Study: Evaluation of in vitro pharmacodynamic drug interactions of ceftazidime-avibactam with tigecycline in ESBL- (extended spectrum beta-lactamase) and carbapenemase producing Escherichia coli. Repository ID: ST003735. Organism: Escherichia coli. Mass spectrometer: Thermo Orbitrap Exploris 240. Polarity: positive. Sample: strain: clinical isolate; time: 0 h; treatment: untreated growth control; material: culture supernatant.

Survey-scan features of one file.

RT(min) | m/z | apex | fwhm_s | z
0.06 | 86.0962 | 2.9e6 | 4 | -
0.09 | 118.0860 | 2.6e6 | 6 | -
0.09 | 120.0653 | 1.9e6 | 9 | -
0.18 | 86.0963 | 2.8e6 | 9 | -
0.24 | 72.0806 | 1.6e6 | 6 | -
0.24 | 104.0704 | 1.0e6 | 19 | -
0.26 | 118.0860 | 2.5e6 | 15 | -
0.27 | 70.0650 | 2.8e6 | 21 | -
0.27 | 120.0653 | 2.0e6 | 12 | -
0.29 | 130.0496 | 9.3e5 | 45 | -
0.37 | 147.1126 | 8.2e5 | 12 | -
0.38 | 60.0443 | 9.8e5 | 16 | -
0.41 | 166.0860 | 4.2e6 | 16 | -
0.41 | 86.0963 | 3.0e6 | 14 | 1
0.41 | 118.0861 | 2.5e6 | 14 | -
0.43 | 72.0806 | 1.8e6 | 16 | -
0.44 | 132.1017 | 5.5e6 | 8 | -
0.50 | 72.0806 | 1.6e6 | 6 | -
0.52 | 90.0548 | 2.1e6 | 7 | -
0.55 | 86.0962 | 3.0e6 | 11 | -
0.58 | 132.1016 | 5.5e6 | 5 | -
0.58 | 118.0860 | 2.6e6 | 6 | -
0.60 | 70.0650 | 2.8e6 | 23 | -
0.60 | 60.0442 | 9.9e5 | 5 | -
0.61 | 118.0860 | 2.3e6 | 3 | -
0.64 | 86.0962 | 2.7e6 | 12 | -
0.66 | 60.0443 | 1.0e6 | 16 | -
0.69 | 708.5104 | 1.1e6 | 4 | 1
0.69 | 654.3311 | 7.0e5 | 6 | 1
0.70 | 628.1939 | 1.8e6 | 6 | 1
0.70 | 464.3577 | 1.7e6 | 5 | 1
0.70 | 371.1009 | 1.3e6 | 6 | 1
0.70 | 508.3838 | 1.3e6 | 5 | 1
0.70 | 702.2124 | 1.1e6 | 7 | 1
0.70 | 420.3317 | 1.0e6 | 5 | 1
0.70 | 554.1752 | 8.9e5 | 6 | 1
0.70 | 685.4344 | 7.4e5 | 7 | 1
0.70 | 776.2309 | 6.6e5 | 8 | 1
0.70 | 552.4100 | 5.9e5 | 5 | -
0.72 | 338.3414 | 4.4e6 | 7 | 1
0.72 | 485.2893 | 4.4e6 | 6 | 1
0.72 | 502.3158 | 3.1e6 | 6 | 1
0.72 | 406.2433 | 1.7e6 | 5 | 1
0.72 | 468.3889 | 1.4e6 | 6 | 1
0.72 | 512.4151 | 1.4e6 | 5 | 1
0.72 | 556.4411 | 1.3e6 | 5 | 1
0.72 | 526.4307 | 1.3e6 | 6 | 1
0.72 | 424.3629 | 1.2e6 | 6 | 1
0.72 | 482.4047 | 1.1e6 | 6 | 1
0.72 | 438.3785 | 1.1e6 | 5 | 1
0.72 | 570.4567 | 1.1e6 | 6 | 1
0.72 | 322.2009 | 9.5e5 | 7 | -
0.72 | 600.4673 | 9.3e5 | 6 | 1
0.72 | 614.4829 | 9.1e5 | 6 | 1
0.72 | 658.5089 | 8.3e5 | 5 | 1
0.72 | 644.4933 | 7.4e5 | 6 | 1
0.72 | 508.3602 | 7.3e5 | 5 | -
0.72 | 380.3367 | 6.9e5 | 6 | -
0.72 | 496.4202 | 6.2e5 | 5 | -
0.72 | 540.4464 | 6.2e5 | 6 | 1
0.72 | 305.1744 | 5.7e5 | 6 | -
0.73 | 680.4790 | 5.3e6 | 9 | 1
0.73 | 269.1381 | 2.0e6 | 6 | 1
0.73 | 257.1381 | 1.5e6 | 5 | -
0.73 | 504.3230 | 1.2e6 | 6 | 1
0.73 | 468.3679 | 1.2e6 | 6 | 1
0.73 | 243.1013 | 1.1e6 | 7 | 1
0.73 | 241.1432 | 1.1e6 | 6 | -
0.73 | 317.1591 | 1.0e6 | 5 | -
0.73 | 229.1432 | 9.2e5 | 5 | -
0.73 | 301.1643 | 8.7e5 | 6 | -
0.73 | 475.2967 | 7.1e5 | 6 | 1
0.73 | 306.1908 | 6.3e5 | 5 | -
0.73 | 494.3447 | 5.8e5 | 5 | -
0.73 | 169.1221 | 5.7e5 | 6 | -
0.75 | 415.2111 | 5.3e6 | 7 | 1
0.75 | 268.2269 | 4.0e6 | 7 | 1
0.75 | 536.1647 | 3.5e6 | 7 | 1
0.75 | 307.1537 | 2.4e6 | 7 | 1
0.75 | 275.1276 | 2.1e6 | 7 | 1
0.75 | 432.2379 | 1.8e6 | 6 | -
0.75 | 454.3522 | 1.1e6 | 7 | 1
0.75 | 440.3367 | 8.3e5 | 6 | -
0.75 | 610.1833 | 7.3e5 | 8 | 1
0.75 | 291.1224 | 7.1e5 | 7 | -
0.76 | 320.1700 | 3.4e6 | 6 | 1
0.76 | 280.2632 | 2.8e6 | 7 | 1
0.76 | 387.1928 | 2.8e6 | 7 | 1
0.76 | 252.2320 | 1.8e6 | 6 | 1
0.76 | 271.1174 | 1.8e6 | 6 | -
0.76 | 303.1435 | 1.5e6 | 6 | 1
0.76 | 257.1170 | 1.1e6 | 7 | -
0.76 | 334.2348 | 1.0e6 | 6 | 1
0.76 | 298.3465 | 9.9e5 | 6 | -
0.76 | 295.2264 | 8.2e5 | 7 | -
0.76 | 229.1220 | 6.9e5 | 6 | -
0.76 | 171.1377 | 6.3e5 | 6 | -
0.76 | 484.3628 | 5.7e5 | 7 | -
0.78 | 294.2424 | 7.2e6 | 7 | 1
0.78 | 312.2530 | 3.9e6 | 6 | 1
0.78 | 298.2737 | 3.5e6 | 6 | 1
0.78 | 316.2842 | 2.0e6 | 6 | -
0.78 | 313.2483 | 1.6e6 | 7 | 1
0.78 | 540.3478 | 1.2e6 | 5 | 2
0.78 | 562.3606 | 1.2e6 | 5 | 2
0.78 | 584.3739 | 1.1e6 | 5 | 2
0.78 | 606.3868 | 1.0e6 | 5 | 2
0.78 | 228.1955 | 1.0e6 | 9 | -
0.78 | 277.2159 | 9.6e5 | 6 | -
0.78 | 474.3086 | 9.2e5 | 4 | -
0.78 | 336.2505 | 9.1e5 | 7 | -
0.78 | 452.2959 | 8.8e5 | 4 | -
0.78 | 628.4003 | 8.3e5 | 5 | 2
0.78 | 240.1956 | 6.9e5 | 5 | -
0.78 | 472.3013 | 6.3e5 | 5 | -
0.78 | 650.4129 | 5.9e5 | 5 | 2
0.80 | 304.2995 | 6.2e6 | 6 | 1
0.80 | 344.2429 | 4.1e6 | 5 | 1
0.80 | 310.2373 | 3.7e6 | 6 | 1
0.80 | 292.2268 | 3.2e6 | 7 | 1
0.80 | 278.2475 | 2.7e6 | 6 | 1
0.80 | 299.2326 | 2.4e6 | 6 | 1
0.80 | 314.2687 | 2.3e6 | 6 | 1
0.80 | 333.2169 | 1.6e6 | 5 | -
0.80 | 270.2425 | 1.5e6 | 4 | -
0.80 | 347.2326 | 1.4e6 | 5 | 1
0.80 | 518.3349 | 1.1e6 | 5 | 2
0.80 | 326.2322 | 1.0e6 | 5 | -
0.80 | 496.3216 | 1.0e6 | 5 | 2
0.80 | 366.2249 | 9.4e5 | 6 | -
0.80 | 266.2112 | 9.4e5 | 5 | -
0.80 | 279.2315 | 9.4e5 | 5 | -
0.80 | 350.2298 | 8.6e5 | 6 | -
0.80 | 309.2264 | 8.2e5 | 4 | -
0.80 | 276.2319 | 7.0e5 | 6 | -
0.80 | 418.2697 | 6.8e5 | 5 | -
0.80 | 373.2329 | 6.3e5 | 4 | -
0.80 | 384.2854 | 6.2e5 | 5 | -
0.80 | 352.2455 | 6.0e5 | 4 | -
0.80 | 261.2210 | 5.8e5 | 4 | -
0.81 | 340.2227 | 5.0e6 | 4 | -
0.81 | 332.2792 | 3.0e6 | 3 | -
0.81 | 330.2635 | 2.9e6 | 5 | 1
0.81 | 467.3223 | 2.4e6 | 4 | -
0.81 | 328.2479 | 2.2e6 | 5 | 1
0.81 | 308.2218 | 1.6e6 | 8 | -
0.81 | 327.1911 | 1.5e6 | 4 | -
0.81 | 172.1330 | 1.0e6 | 6 | -
0.81 | 186.1486 | 1.0e6 | 6 | -
0.81 | 200.1643 | 9.9e5 | 5 | -
0.81 | 226.1799 | 9.5e5 | 8 | -
0.81 | 341.2068 | 8.8e5 | 4 | -
0.81 | 342.2271 | 7.8e5 | 7 | -
0.81 | 327.2275 | 7.5e5 | 5 | -
0.81 | 291.2428 | 6.8e5 | 7 | -
0.81 | 324.2165 | 6.0e5 | 5 | -
0.81 | 710.4519 | 5.9e5 | 4 | -
0.83 | 227.1752 | 6.1e6 | 6 | -
0.83 | 368.2541 | 4.4e6 | 3 | -
0.83 | 356.2540 | 4.2e6 | 3 | -
0.83 | 312.1743 | 3.9e6 | 4 | -
0.83 | 305.1856 | 3.5e6 | 3 | -
0.83 | 354.2384 | 3.5e6 | 5 | 1
0.83 | 158.1173 | 2.7e6 | 5 | -
0.83 | 341.2431 | 1.9e6 | 5 | -
0.83 | 261.1594 | 1.7e6 | 3 | -
0.83 | 331.2009 | 1.6e6 | 5 | -
0.83 | 301.2118 | 1.5e6 | 3 | -
0.83 | 325.1754 | 1.5e6 | 3 | -
0.83 | 358.3675 | 1.4e6 | 4 | -
0.83 | 420.2490 | 1.1e6 | 4 | -
0.83 | 270.3153 | 9.8e5 | 6 | -
0.83 | 198.1486 | 8.6e5 | 3 | -
0.83 | 181.1333 | 8.1e5 | 5 | -
0.83 | 352.2228 | 6.5e5 | 4 | -
0.84 | 491.2859 | 7.2e6 | 4 | 1
0.84 | 427.2912 | 6.9e6 | 5 | 1
0.84 | 471.2444 | 6.6e6 | 3 | -
0.84 | 539.3179 | 6.6e6 | 3 | -
0.84 | 470.2968 | 6.5e6 | 3 | -
0.84 | 489.3065 | 4.5e6 | 3 | 1
0.84 | 392.2540 | 3.9e6 | 5 | -
0.84 | 213.1595 | 3.7e6 | 5 | -
0.84 | 610.3548 | 3.3e6 | 3 | -
0.84 | 473.2965 | 2.8e6 | 3 | -
0.84 | 556.3331 | 2.7e6 | 3 | -
0.84 | 482.2968 | 2.7e6 | 3 | -
0.84 | 358.2697 | 2.5e6 | 4 | -
0.84 | 461.2425 | 2.2e6 | 4 | -
0.84 | 385.1965 | 2.2e6 | 3 | -
0.84 | 683.3961 | 2.2e6 | 3 | -
0.84 | 230.2476 | 2.2e6 | 3 | -
0.84 | 558.3277 | 2.1e6 | 3 | -
0.84 | 445.3015 | 2.0e6 | 3 | -
0.84 | 452.2498 | 2.0e6 | 4 | -
0.84 | 657.3959 | 1.9e6 | 3 | -
0.84 | 457.2652 | 1.8e6 | 4 | -
0.84 | 505.3016 | 1.6e6 | 3 | -
0.84 | 697.4115 | 1.5e6 | 3 | -
0.84 | 344.2177 | 1.4e6 | 4 | -
0.84 | 425.2755 | 1.4e6 | 4 | -
0.84 | 552.3746 | 1.4e6 | 3 | -
0.84 | 202.2163 | 1.4e6 | 4 | -
0.84 | 432.2799 | 1.2e6 | 3 | -
0.84 | 388.2537 | 1.2e6 | 3 | -
0.84 | 481.2621 | 1.0e6 | 3 | -
0.84 | 262.2373 | 1.0e6 | 3 | -
0.84 | 402.2222 | 1.0e6 | 7 | 1
0.84 | 287.1962 | 9.7e5 | 7 | -
0.84 | 344.2280 | 9.6e5 | 6 | -
0.84 | 358.2333 | 9.4e5 | 3 | -
0.84 | 408.2489 | 9.4e5 | 6 | -
0.84 | 300.2013 | 9.3e5 | 5 | -
0.84 | 324.1914 | 9.3e5 | 11 | -
0.84 | 487.3118 | 9.1e5 | 3 | -
0.84 | 386.2283 | 8.7e5 | 5 | -
0.84 | 390.2019 | 8.3e5 | 11 | -
0.84 | 414.2596 | 7.6e5 | 6 | -
0.84 | 307.2376 | 7.3e5 | 5 | -
0.84 | 476.3060 | 6.9e5 | 3 | -
0.84 | 315.1912 | 6.3e5 | 7 | -
0.84 | 455.3223 | 6.2e5 | 7 | -
0.84 | 344.2080 | 6.0e5 | 12 | -
0.84 | 584.3065 | 5.8e5 | 5 | -
0.86 | 245.1282 | 6.8e6 | 8 | 1
0.86 | 257.1857 | 3.4e6 | 11 | 1
0.86 | 459.2597 | 2.6e6 | 7 | 1
0.86 | 471.2808 | 2.5e6 | 6 | 1
0.86 | 399.2598 | 2.3e6 | 4 | -
0.86 | 371.1809 | 2.1e6 | 4 | -
0.86 | 423.2598 | 1.7e6 | 7 | -
0.86 | 369.1653 | 1.6e6 | 6 | -
0.86 | 283.1748 | 1.3e6 | 5 | -
0.86 | 170.1174 | 8.9e5 | 16 | -
0.86 | 553.3333 | 8.4e5 | 4 | -
0.86 | 454.2656 | 6.5e5 | 4 | -
0.87 | 429.2705 | 1.1e6 | 7 | 1
0.87 | 511.2867 | 7.7e5 | 6 | -
0.89 | 303.2137 | 1.2e6 | 7 | -
0.89 | 376.2550 | 8.4e5 | 7 | -
0.89 | 403.1497 | 6.0e5 | 8 | -
0.90 | 261.1267 | 1.1e6 | 11 | -
0.90 | 397.2442 | 6.0e5 | 13 | -
0.92 | 415.2548 | 4.3e6 | 12 | 1
0.92 | 497.2711 | 3.0e6 | 8 | 1
0.92 | 227.1388 | 2.6e6 | 16 | 1
0.92 | 374.2282 | 2.0e6 | 15 | -
0.92 | 411.2598 | 1.9e6 | 14 | 1
0.92 | 479.2623 | 1.6e6 | 8 | -
0.92 | 440.2498 | 1.1e6 | 8 | -
0.92 | 527.2816 | 8.4e5 | 10 | 1
0.92 | 378.2133 | 6.5e5 | 20 | -
0.92 | 571.4170 | 6.3e5 | 7 | -
0.92 | 433.2419 | 6.1e5 | 14 | -
0.92 | 519.2534 | 5.7e5 | 10 | -
0.94 | 275.2074 | 6.1e6 | 8 | 1
0.94 | 332.2176 | 4.5e6 | 20 | 1
0.94 | 463.2885 | 2.6e6 | 9 | 1
0.94 | 270.1922 | 1.5e6 | 17 | -
0.94 | 364.1840 | 1.1e6 | 7 | 1
0.94 | 371.2285 | 1.1e6 | 15 | -
0.94 | 380.1578 | 6.6e5 | 6 | -
0.94 | 355.1496 | 6.4e5 | 6 | -
0.94 | 657.4170 | 5.8e5 | 9 | -
0.95 | 150.0581 | 2.6e6 | 72 | -
0.95 | 291.1700 | 1.2e6 | 13 | -
0.95 | 321.1805 | 1.1e6 | 7 | -
0.97 | 166.0860 | 4.1e6 | 36 | -
0.97 | 255.1701 | 3.0e6 | 6 | 1
0.97 | 376.1862 | 2.9e6 | 7 | 1
0.97 | 485.2601 | 2.3e6 | 4 | -
0.97 | 374.1741 | 2.1e6 | 7 | -
0.97 | 479.2970 | 1.8e6 | 15 | 1
0.97 | 584.3279 | 1.8e6 | 5 | 1
0.97 | 261.1229 | 1.6e6 | 18 | -
0.97 | 259.1650 | 1.5e6 | 6 | -
0.97 | 340.1865 | 1.3e6 | 6 | -
0.97 | 360.1584 | 1.0e6 | 7 | -
0.97 | 328.1865 | 9.5e5 | 7 | -
0.97 | 225.1232 | 7.7e5 | 23 | -
0.97 | 228.4164 | 5.9e5 | 16 | -
0.98 | 382.2099 | 3.4e6 | 10 | 1
0.98 | 782.5372 | 2.9e6 | 6 | -
0.98 | 685.4493 | 1.9e6 | 7 | -
0.98 | 213.1232 | 1.3e6 | 21 | -
0.98 | 360.1911 | 1.2e6 | 19 | 1
0.98 | 770.5375 | 8.3e5 | 7 | -
0.98 | 151.1228 | 7.9e5 | 7 | -
0.98 | 449.2731 | 7.4e5 | 12 | -
0.98 | 585.4327 | 6.2e5 | 7 | -
0.98 | 675.4642 | 6.1e5 | 10 | -
0.98 | 584.3644 | 5.8e5 | 6 | -
1.00 | 366.2359 | 6.0e6 | 11 | 1
1.00 | 427.2911 | 5.6e6 | 7 | 1
1.00 | 683.4691 | 4.2e6 | 5 | 1
1.00 | 586.3803 | 4.0e6 | 7 | 1
1.00 | 471.2445 | 2.7e6 | 6 | 1
1.00 | 318.2019 | 2.5e6 | 15 | 1
1.00 | 199.1803 | 2.5e6 | 7 | -
1.00 | 376.2226 | 2.2e6 | 7 | 1
1.00 | 461.2730 | 2.2e6 | 13 | 1
1.00 | 709.4825 | 1.9e6 | 6 | 1
1.00 | 414.2789 | 1.6e6 | 7 | -
1.00 | 247.1109 | 1.5e6 | 8 | -
1.00 | 364.2203 | 1.5e6 | 13 | 1
1.00 | 754.5059 | 1.4e6 | 6 | 1
1.00 | 588.3418 | 1.4e6 | 5 | 1
1.00 | 505.3017 | 1.4e6 | 6 | -
1.00 | 707.4666 | 1.2e6 | 6 | 1
1.00 | 385.1966 | 1.1e6 | 7 | -
1.00 | 380.1941 | 1.1e6 | 9 | -
1.00 | 780.5213 | 1.1e6 | 5 | -
1.00 | 620.3644 | 1.0e6 | 7 | 1
1.00 | 295.1107 | 1.0e6 | 6 | -
1.00 | 477.2467 | 8.8e5 | 13 | 1
1.00 | 412.2226 | 8.7e5 | 7 | -
1.00 | 183.1126 | 7.9e5 | 18 | -
1.00 | 228.1785 | 7.2e5 | 7 | -
1.00 | 169.0970 | 7.1e5 | 22 | -
1.00 | 183.1490 | 6.8e5 | 13 | -
1.00 | 406.1967 | 6.6e5 | 6 | -
1.00 | 343.2356 | 6.3e5 | 6 | -
1.00 | 345.2512 | 6.0e5 | 6 | -
1.01 | 669.4534 | 6.0e6 | 5 | 1
1.01 | 588.4322 | 5.6e6 | 6 | 1
1.01 | 210.1347 | 5.4e6 | 6 | 1
1.01 | 181.0970 | 4.0e6 | 7 | 1
1.01 | 489.2735 | 3.9e6 | 5 | 1
1.01 | 510.3280 | 3.5e6 | 10 | 1
1.01 | 289.1542 | 3.5e6 | 9 | 1
1.01 | 659.4695 | 3.2e6 | 13 | 1
1.01 | 360.2125 | 2.8e6 | 13 | -
1.01 | 657.4538 | 2.8e6 | 13 | 1
1.01 | 330.2383 | 2.4e6 | 7 | -
1.01 | 350.1740 | 1.8e6 | 17 | 1
1.01 | 572.4009 | 1.4e6 | 15 | 1
1.01 | 120.0806 | 1.4e6 | 19 | -
1.01 | 316.1288 | 1.2e6 | 7 | -
1.01 | 185.1646 | 1.1e6 | 11 | -
1.01 | 693.4511 | 1.1e6 | 7 | 1
1.01 | 201.1232 | 1.0e6 | 20 | -
1.01 | 766.5058 | 8.6e5 | 6 | 1
1.01 | 572.3104 | 7.7e5 | 4 | 1
1.01 | 622.4162 | 7.2e5 | 6 | -
1.01 | 740.4901 | 5.9e5 | 7 | -
1.03 | 199.1075 | 4.0e6 | 20 | 1
1.03 | 655.4378 | 3.0e6 | 6 | 1
1.03 | 350.2045 | 2.3e6 | 13 | 1
1.03 | 394.2333 | 2.3e6 | 15 | 1
1.03 | 532.3098 | 1.3e6 | 8 | 1
1.03 | 366.1786 | 1.1e6 | 16 | -
1.03 | 515.3265 | 1.0e6 | 8 | -
1.03 | 337.2231 | 9.1e5 | 7 | -
1.03 | 445.3016 | 8.5e5 | 7 | -
1.03 | 246.1826 | 8.4e5 | 8 | -
1.03 | 681.4512 | 8.2e5 | 16 | 1
1.03 | 313.1543 | 8.2e5 | 4 | -
1.03 | 548.2836 | 7.1e5 | 11 | -
1.03 | 414.2344 | 6.9e5 | 15 | -
1.03 | 172.0966 | 6.4e5 | 39 | -
1.03 | 302.2070 | 6.3e5 | 19 | -
1.03 | 489.3644 | 5.7e5 | 6 | -
1.05 | 326.2071 | 3.7e6 | 20 | 1
1.05 | 314.2071 | 3.6e6 | 20 | 1
1.05 | 643.4378 | 3.4e6 | 7 | 1
1.05 | 560.4010 | 2.3e6 | 8 | 1
1.05 | 199.1439 | 2.1e6 | 16 | -
1.05 | 171.1490 | 1.0e6 | 13 | -
1.05 | 173.1282 | 6.8e5 | 17 | -
1.05 | 641.4222 | 6.4e5 | 9 | -
1.05 | 245.1793 | 5.9e5 | 7 | -
1.06 | 242.1861 | 3.4e6 | 21 | -
1.06 | 338.2046 | 2.5e6 | 13 | 1
1.06 | 631.4377 | 9.5e5 | 8 | 1
1.06 | 665.4199 | 5.8e5 | 7 | -
1.08 | 90.0548 | 2.3e6 | 34 | -
1.08 | 336.1915 | 1.7e6 | 18 | 1
1.08 | 354.1785 | 1.3e6 | 16 | 1
1.08 | 263.1423 | 9.1e5 | 13 | -
1.08 | 653.4205 | 5.8e5 | 10 | 1
1.11 | 544.3697 | 8.1e5 | 14 | -
1.12 | 154.0860 | 9.8e5 | 7 | -
1.12 | 88.1119 | 7.7e5 | 31 | -
1.14 | 245.1888 | 1.4e6 | 10 | -
1.17 | 155.0813 | 1.6e6 | 15 | -
1.17 | 137.1071 | 5.7e5 | 14 | -
1.25 | 70.0650 | 3.0e6 | 59 | -
1.32 | 147.1126 | 8.6e5 | 55 | -
1.34 | 166.0860 | 3.8e6 | 9 | -
1.34 | 120.0806 | 1.0e6 | 5 | 1
1.40 | 245.1888 | 8.7e5 | 5 | -
1.40 | 299.2326 | 6.4e5 | 5 | -
1.41 | 333.3341 | 1.8e6 | 29 | -
1.41 | 120.0806 | 9.2e5 | 7 | -
1.41 | 347.2325 | 5.7e5 | 6 | -
1.43 | 354.2384 | 8.2e5 | 6 | 1
1.44 | 341.2068 | 5.9e5 | 5 | -
1.46 | 340.2227 | 4.9e6 | 5 | 1
1.46 | 370.2697 | 4.2e6 | 5 | 1
1.46 | 297.2169 | 1.7e6 | 5 | 1
